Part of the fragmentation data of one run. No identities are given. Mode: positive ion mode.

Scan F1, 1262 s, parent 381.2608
-----
127.022,25%
129.043,17%
171.037,100%
172.096,3%
173.060,10%
237.238,4%
277.023,10%
319.222,34%
320.007,5%
321.241,35%
322.212,9%
335.056,4%
339.898,4%
-----

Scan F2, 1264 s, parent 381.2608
-----
127.069,20%
129.031,15%
171.057,100%
172.028,8%
173.073,11%
275.197,2%
277.208,7%
319.305,26%
320.256,12%
321.271,46%
322.245,9%
334.217,2%
334.928,7%
335.908,3%
338.826,3%
339.780,8%
345.182,3%
-----

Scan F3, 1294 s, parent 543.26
-----
301.017,6%
303.074,100%
304.054,13%
320.860,8%
361.943,12%
402.113,9%
403.194,2%
427.178,14%
428.269,3%
444.070,14%
475.257,3%
508.667,2%
509.236,67%
510.228,24%
-----

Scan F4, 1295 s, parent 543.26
-----
301.036,6%
303.095,100%
304.100,15%
320.977,8%
361.994,11%
402.170,10%
427.144,11%
428.116,4%
444.075,15%
445.115,4%
475.221,3%
509.190,77%
510.239,24%
-----

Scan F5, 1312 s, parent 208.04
-----
127.126,53%
131.064,3%
149.171,4%
150.898,4%
152.102,2%
161.154,22%
163.050,7%
165.130,3%
165.991,72%
166.859,100%
175.889,2%
179.154,6%
-----

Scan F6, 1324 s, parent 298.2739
-----
97.124,4%
109.107,5%
121.144,5%
135.168,9%
137.155,4%
147.125,5%
149.173,12%
151.078,5%
161.137,7%
163.092,10%
167.111,4%
175.121,8%
179.115,9%
181.073,4%
189.234,6%
193.084,4%
207.127,5%
221.190,4%
245.228,60%
256.890,4%
263.196,100%
268.234,5%
-----

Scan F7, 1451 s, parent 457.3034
-----
306.351,3%
316.373,2%
327.369,5%
333.156,3%
340.243,4%
356.225,3%
371.063,2%
376.413,6%
389.076,4%
389.875,3%
391.927,3%
397.108,5%
397.756,5%
399.058,100%
400.058,3%
409.780,4%
410.826,10%
411.888,10%
415.132,15%
415.938,15%
417.290,7%
426.432,3%
-----

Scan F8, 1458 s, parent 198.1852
-----
83.106,4%
95.020,3%
96.072,1%
99.117,1%
107.077,3%
111.989,1%
114.142,1%
121.022,3%
122.156,1%
135.129,1%
137.154,1%
141.159,2%
153.046,1%
154.121,1%
155.101,1%
156.029,11%
156.906,11%
163.131,1%
169.067,1%
198.184,100%
-----

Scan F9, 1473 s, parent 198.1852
-----
72.075,6%
81.102,42%
100.097,12%
107.046,14%
111.139,26%
121.142,19%
123.155,7%
123.986,9%
128.125,16%
135.101,7%
137.887,5%
139.121,13%
141.150,26%
151.097,9%
155.068,19%
155.981,45%
156.954,100%
167.958,12%
169.176,6%
170.178,9%
171.042,7%
-----

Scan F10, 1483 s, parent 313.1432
-----
91.052,19%
149.021,100%
204.892,93%
238.189,3%
239.017,3%
253.903,4%
268.133,3%
271.119,9%
271.929,21%
-----

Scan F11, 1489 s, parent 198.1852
-----
95.116,13%
99.139,6%
107.123,34%
109.142,20%
111.150,20%
121.097,20%
123.103,5%
124.900,13%
126.162,6%
135.156,9%
141.166,12%
156.047,100%
157.018,67%
163.194,9%
169.026,11%
-----

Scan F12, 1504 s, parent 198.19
-----
93.128,21%
95.049,24%
97.101,56%
100.140,6%
107.066,28%
109.132,8%
123.099,12%
125.126,7%
135.120,15%
139.124,7%
141.144,6%
155.016,9%
155.977,100%
156.965,59%
-----

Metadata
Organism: Thalassiosira pseudonana
MS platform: Thermo Scientific LTQ FT Ultra
Method: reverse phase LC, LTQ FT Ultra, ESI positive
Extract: 90:10 water:acetonitrile
Data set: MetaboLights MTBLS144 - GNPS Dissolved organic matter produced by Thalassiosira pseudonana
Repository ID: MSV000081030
